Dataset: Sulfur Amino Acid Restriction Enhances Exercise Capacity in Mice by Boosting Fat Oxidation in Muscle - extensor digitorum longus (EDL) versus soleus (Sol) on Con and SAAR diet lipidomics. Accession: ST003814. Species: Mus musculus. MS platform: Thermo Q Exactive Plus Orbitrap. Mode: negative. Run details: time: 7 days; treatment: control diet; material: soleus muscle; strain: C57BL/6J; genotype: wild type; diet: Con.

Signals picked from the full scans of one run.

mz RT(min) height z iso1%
887.619 10.68 2.4e5 1 58
507.442 10.68 1.1e5 - -
665.500 10.68 1.0e5 1 58
523.473 10.70 2.5e5 1 34
949.604 10.70 9.8e4 - -
726.260 10.72 1.8e5 - -
699.190 10.75 4.9e5 1 39
361.192 10.75 3.4e5 1 19
753.280 10.75 2.8e5 1 34
388.211 10.75 2.7e5 - -
633.490 10.75 1.9e5 1 62
304.065 10.75 1.6e5 - -
365.268 10.75 1.5e5 - -
604.461 10.75 1.5e5 - -
737.284 10.75 1.3e5 - -
526.082 10.75 1.2e5 - -
371.220 10.75 1.2e5 - -
587.505 10.75 1.1e5 - -
857.595 10.75 1.1e5 - -
511.400 10.75 1.0e5 - -
679.982 10.75 1.0e5 - -
492.087 10.75 9.9e4 - -
629.455 10.77 8.1e5 1 48
399.221 10.77 6.3e5 1 23
467.239 10.77 4.7e5 1 25
607.473 10.77 3.0e5 1 48
441.267 10.77 3.0e5 - -
519.312 10.77 3.0e5 1 41
711.458 10.77 2.2e5 1 43
524.085 10.77 1.9e5 - -
532.213 10.77 1.9e5 1 39
483.314 10.77 1.7e5 - -
655.471 10.77 1.5e5 1 60
549.242 10.77 1.4e5 1 38
416.317 10.77 1.4e5 - -
994.521 10.77 1.3e5 1 48
381.245 10.77 1.1e5 - -
490.090 10.77 1.0e5 - -
543.332 10.77 9.8e4 - -
477.197 10.77 9.7e4 - -
661.542 10.79 4.3e5 1 49
411.252 10.79 2.3e5 - -
892.593 10.79 1.0e5 1 57
848.566 10.82 5.9e5 1 56
303.068 10.82 4.2e5 - -
415.216 10.82 1.7e5 - -
778.502 10.82 1.5e5 - -
983.876 10.84 3.4e5 1 84
468.068 10.84 3.0e5 - -
325.275 10.84 2.9e5 - -
521.457 10.84 2.5e5 - -
946.525 10.84 2.1e5 - -
626.271 10.84 2.1e5 - -
555.322 10.84 1.8e5 - -
745.461 10.84 1.6e5 - -
211.098 10.84 1.3e5 - -
613.541 10.86 7.4e5 1 46
663.458 10.86 5.4e5 - -
307.264 10.86 1.7e5 - -
433.113 10.89 7.3e5 - -
757.610 10.89 3.6e5 - -
309.173 10.89 3.5e5 - -
476.085 10.89 3.1e5 - -
472.298 10.89 2.9e5 - -
429.195 10.89 2.9e5 - -
485.311 10.89 2.8e5 - -
255.622 10.89 2.8e5 - -
442.116 10.89 2.6e5 - -
965.758 10.89 2.5e5 - -
991.580 10.89 2.3e5 - -
279.163 10.89 1.3e5 - -
355.158 10.91 9.0e5 1 15
219.855 10.91 8.3e5 - -
221.852 10.91 8.2e5 - -
223.885 10.91 6.6e5 - -
762.633 10.91 5.8e5 - -
430.113 10.91 5.0e5 - -
488.151 10.91 4.9e5 1 20
440.118 10.91 4.6e5 - -
254.843 10.91 4.4e5 - -
636.338 10.91 4.2e5 - -
353.210 10.91 4.1e5 - -
478.082 10.91 3.8e5 - -
685.396 10.91 3.7e5 1 35
431.112 10.91 3.4e5 - -
893.680 10.91 3.3e5 1 78
699.601 10.91 2.9e5 - -
435.114 10.91 2.8e5 - -
432.114 10.91 2.7e5 - -
779.465 10.91 2.3e5 - -
429.112 10.91 2.2e5 - -
254.585 10.91 1.7e5 - -
400.104 10.91 1.2e5 - -
393.268 10.91 1.2e5 - -
271.119 10.91 1.1e5 - -
309.280 10.91 1.0e5 - -
673.469 10.91 1.0e5 - -
474.286 10.91 9.8e4 - -
414.079 10.93 1.0e6 1 23
697.461 10.93 6.3e5 1 40
741.663 10.93 5.5e5 1 19
501.242 10.93 4.7e5 - -
638.335 10.93 2.8e5 - -
223.850 10.93 2.6e5 - -
427.114 10.93 2.5e5 - -
431.194 10.93 2.5e5 - -
236.105 10.93 2.5e5 - -
481.426 10.93 2.1e5 - -
255.883 10.93 2.1e5 - -
928.512 10.93 1.2e5 - -
315.254 10.93 1.1e5 - -
217.897 10.93 9.8e4 - -
318.252 10.96 6.9e5 - -
451.416 10.96 4.8e5 1 28
811.677 10.96 4.6e5 1 68
221.155 10.96 4.6e5 - -
351.221 10.96 4.5e5 - -
732.294 10.96 3.8e5 - -
388.285 10.96 3.6e5 - -
313.192 10.96 3.5e5 - -
409.311 10.96 2.5e5 - -
930.527 10.96 2.4e5 - -
975.683 10.96 2.2e5 - -
631.422 10.96 1.9e5 - -
710.412 10.96 1.7e5 - -
398.108 10.96 1.7e5 - -
637.541 10.96 1.7e5 - -
488.244 10.96 1.5e5 - -
708.413 10.96 1.4e5 - -
337.040 10.96 9.6e4 - -
945.573 10.98 8.3e5 1 78
734.310 10.98 4.3e5 - -
484.213 10.98 2.1e5 - -
395.194 10.98 1.7e5 - -
340.211 10.98 1.5e5 - -
573.489 10.98 1.5e5 - -
627.413 10.98 1.5e5 - -
609.510 10.98 1.4e5 - -
315.189 10.98 1.3e5 - -
667.551 10.98 1.3e5 - -
709.418 10.98 1.2e5 - -
613.410 10.98 1.1e5 - -
896.566 11.00 9.6e5 1 51
294.179 11.00 2.0e5 - -
875.585 11.00 1.4e5 - -
435.314 11.00 1.4e5 - -
962.571 11.00 1.4e5 - -
961.566 11.00 1.3e5 - -
473.363 11.00 1.1e5 - -
300.205 11.00 1.1e5 - -
683.594 11.00 1.0e5 - -
860.448 11.00 1.0e5 - -
880.571 11.03 4.2e5 1 53
553.484 11.03 2.0e5 1 35
539.468 11.03 1.7e5 1 41
567.499 11.03 1.1e5 - -
836.509 11.03 1.1e5 - -
725.642 11.03 1.1e5 - -
250.145 11.03 1.0e5 - -
778.595 11.03 9.9e4 - -
747.557 11.03 9.8e4 - -
459.327 11.05 1.7e5 - -
379.283 11.05 1.0e5 - -
435.384 11.07 2.9e5 1 35
897.478 11.07 1.2e5 1 50
554.313 11.07 1.1e5 - -
551.338 11.10 3.0e5 1 36
898.576 11.10 2.0e5 - -
878.556 11.10 1.6e5 1 41
207.139 11.10 9.6e4 - -
341.270 11.12 8.9e5 1 22
457.369 11.12 3.2e5 1 28
449.254 11.12 3.2e5 1 29
541.501 11.12 2.1e5 1 23
485.231 11.12 1.9e5 - -
956.587 11.12 1.8e5 1 55
493.345 11.12 1.5e5 - -
832.569 11.12 1.3e5 1 45
623.526 11.12 1.3e5 - -
791.451 11.12 1.1e5 1 70
626.272 11.14 5.1e5 1 30
537.489 11.14 2.7e5 1 36
381.337 11.14 2.1e5 1 23
395.353 11.14 1.9e5 1 32
872.566 11.14 1.8e5 1 56
830.555 11.14 1.3e5 - -
327.290 11.14 9.8e4 - -
345.282 11.17 6.5e5 1 22
442.090 11.17 5.8e5 1 21
567.517 11.17 5.5e5 1 40
981.860 11.17 3.4e5 1 66
221.843 11.17 3.1e5 - -
385.186 11.17 2.8e5 1 24
585.487 11.17 2.5e5 1 58
467.447 11.17 2.0e5 1 32
344.286 11.17 2.0e5 - -
838.524 11.17 2.0e5 1 38
566.521 11.17 1.7e5 - -
924.597 11.17 1.4e5 - -
527.258 11.17 1.3e5 - -
321.280 11.17 1.3e5 - -
579.500 11.17 1.2e5 - -
733.298 11.17 1.2e5 - -
399.215 11.17 1.1e5 - -
524.079 11.17 1.1e5 - -
510.229 11.17 1.1e5 - -
366.226 11.17 1.0e5 - -
547.473 11.17 1.0e5 - -
341.179 11.17 9.9e4 - -
617.381 11.17 9.7e4 - -
466.369 11.19 6.7e5 1 39
563.505 11.19 5.6e5 1 44
445.255 11.19 4.0e5 1 22
794.498 11.19 3.4e5 1 52
511.274 11.19 1.8e5 - -
446.084 11.19 1.7e5 - -
554.386 11.19 1.2e5 - -
234.976 11.19 1.2e5 - -
249.150 11.19 1.1e5 - -
377.236 11.19 9.5e4 - -
638.441 11.21 4.0e5 1 45
874.581 11.21 2.1e5 - -
291.989 11.21 1.4e5 - -
399.252 11.21 1.4e5 - -
281.404 11.24 4.3e5 - -
355.264 11.24 3.8e5 1 25
551.504 11.24 1.1e5 - -
615.443 11.24 1.1e5 - -
465.009 11.24 1.0e5 - -
463.416 11.26 2.4e5 1 39
269.392 11.26 1.4e5 - -
455.353 11.26 1.2e5 - -
679.982 11.26 1.1e5 - -
818.534 11.26 9.8e4 - -
463.012 11.26 9.7e4 - -
232.975 11.28 2.4e5 - -
310.275 11.28 1.4e5 - -
605.406 11.28 1.4e5 - -
536.387 11.28 1.1e5 - -
223.028 11.31 9.5e5 - -
239.060 11.31 3.4e5 - -
418.296 11.31 2.1e5 1 28
793.168 11.31 1.7e5 1 73
224.028 11.31 1.2e5 - -
855.523 11.31 1.0e5 - -
983.566 11.31 9.7e4 1 59
495.442 11.33 6.6e5 1 35
820.187 11.33 3.1e5 1 68
468.089 11.33 2.3e5 1 26
823.532 11.33 1.1e5 - -
776.487 11.33 1.1e5 1 41
259.816 11.35 3.8e5 - -
501.408 11.35 2.4e5 1 36
528.427 11.35 2.0e5 1 36
628.271 11.35 1.4e5 1 34
535.473 11.38 4.1e5 1 36
850.581 11.38 1.6e5 1 56
865.503 11.40 6.5e5 1 55
817.503 11.40 5.0e5 1 52
323.296 11.40 3.6e5 1 25
769.503 11.40 2.8e5 1 48
820.514 11.40 2.5e5 1 48
598.469 11.40 1.1e5 - -
772.513 11.40 9.9e4 - -
626.272 11.43 4.8e5 1 31
389.270 11.43 2.3e5 1 30
831.557 11.43 1.2e5 - -
355.286 11.45 4.3e5 1 24
655.422 11.45 2.5e5 1 49
481.463 11.45 1.1e5 - -
969.861 11.47 3.1e5 1 66
430.090 11.47 2.3e5 - -
908.602 11.47 2.3e5 1 52
539.505 11.47 2.1e5 1 33
432.087 11.47 2.1e5 - -
433.255 11.47 1.9e5 - -
515.258 11.47 1.0e5 - -
312.299 11.50 1.3e5 - -
561.487 11.50 1.2e5 - -
327.207 11.50 9.6e4 - -
607.422 11.52 2.0e5 1 34
593.515 11.52 1.6e5 - -
466.073 11.54 2.0e5 1 26
931.594 11.54 1.1e5 1 62
369.301 11.57 5.0e5 1 25
403.264 11.57 1.7e5 1 30
319.264 11.57 1.4e5 - -
269.104 11.57 1.3e5 - -
509.458 11.59 2.1e5 1 32
778.503 11.61 2.6e5 1 52
479.447 11.64 5.5e5 1 36
339.302 11.64 9.4e4 - -
623.526 11.66 2.0e5 1 42
745.503 11.66 1.0e5 1 56
806.534 11.68 4.0e5 1 53
523.401 11.68 1.0e5 1 40
734.311 11.71 2.7e5 1 31
565.521 11.71 1.6e5 1 37
357.280 11.71 1.2e5 - -
345.280 11.73 7.3e5 1 25
337.312 11.73 2.0e5 1 29
595.531 11.73 1.5e5 1 45
750.306 11.73 1.1e5 - -
876.598 11.76 4.5e5 1 54
747.612 11.78 1.2e5 1 28
804.518 11.80 1.1e5 1 53
654.303 11.83 7.1e5 1 28
295.264 11.85 1.0e6 1 21
915.548 11.85 3.6e5 1 65
896.566 11.85 2.7e5 1 51
455.563 11.87 9.7e4 - -
518.243 11.90 4.3e5 1 36
385.169 11.90 2.7e5 1 23
201.802 11.90 2.3e5 - -
439.215 11.90 2.0e5 1 43
908.603 11.90 1.7e5 - -
474.286 11.90 1.4e5 - -
537.251 11.90 1.1e5 - -
385.156 11.90 9.3e4 - -
924.597 11.92 7.8e5 1 59
819.518 11.92 6.3e5 1 55
771.518 11.92 6.2e5 1 50
383.317 11.92 3.3e5 - -
454.940 11.92 9.4e4 - -
416.317 11.94 4.9e5 1 28
774.529 11.94 1.4e5 - -
323.295 11.97 2.1e5 - -
463.379 11.97 1.6e5 1 46
719.487 11.97 1.6e5 - -
750.306 11.97 1.3e5 - -
407.314 11.97 9.6e4 - -
402.301 11.99 7.2e5 1 26
739.519 11.99 5.2e5 1 68
513.343 11.99 4.3e5 1 24
734.310 11.99 4.0e5 - -
685.396 11.99 3.7e5 - -
580.113 11.99 2.0e5 - -
881.518 11.99 1.6e5 - -
582.110 11.99 1.6e5 - -
592.262 11.99 1.5e5 - -
402.337 11.99 1.5e5 - -
565.243 12.01 8.7e5 1 47
488.150 12.01 6.9e5 - -
223.886 12.01 6.7e5 - -
220.147 12.01 3.9e5 - -
483.367 12.01 2.4e5 - -
459.143 12.04 7.7e5 - -
219.855 12.04 7.2e5 - -
977.773 12.04 6.4e5 - -
857.518 12.04 5.2e5 1 32
457.143 12.04 5.0e5 - -
482.364 12.04 4.3e5 - -
463.146 12.04 4.2e5 - -
699.599 12.04 3.7e5 - -
958.559 12.04 3.6e5 - -
739.406 12.04 3.1e5 - -
931.592 12.04 3.1e5 - -
397.369 12.04 1.4e5 - -
399.184 12.04 1.4e5 - -
223.028 12.06 1.0e6 - -
309.174 12.06 1.0e6 - -
945.573 12.06 9.7e5 1 58
512.244 12.06 8.7e5 1 41
692.401 12.06 7.9e5 1 47
458.145 12.06 7.8e5 - -
468.150 12.06 7.8e5 - -
753.523 12.06 7.7e5 1 34
473.282 12.06 7.1e5 - -
493.462 12.06 6.4e5 1 21
460.145 12.06 6.1e5 - -
239.060 12.06 6.1e5 - -
279.163 12.06 5.9e5 - -
567.970 12.06 5.8e5 - -
353.200 12.06 5.4e5 - -
595.530 12.06 4.4e5 1 27
605.492 12.06 4.0e5 - -
757.609 12.06 3.9e5 - -
309.102 12.06 3.5e5 - -
397.227 12.06 2.6e5 - -
813.538 12.06 2.3e5 - -
581.514 12.06 2.3e5 - -
443.113 12.06 1.8e5 - -
412.135 12.06 1.8e5 - -
609.546 12.06 1.8e5 - -
409.369 12.06 1.6e5 - -
701.499 12.06 1.4e5 - -
455.145 12.08 6.9e5 - -
762.634 12.08 6.0e5 - -
283.721 12.08 5.9e5 - -
321.210 12.08 5.2e5 - -
381.241 12.08 4.7e5 - -
997.763 12.08 4.4e5 - -
967.878 12.08 3.8e5 - -
732.293 12.08 3.5e5 - -
659.452 12.08 3.5e5 - -
250.054 12.08 3.3e5 - -
284.026 12.08 2.4e5 - -
683.476 12.08 1.7e5 - -
381.229 12.08 1.6e5 - -
245.102 12.08 1.4e5 - -
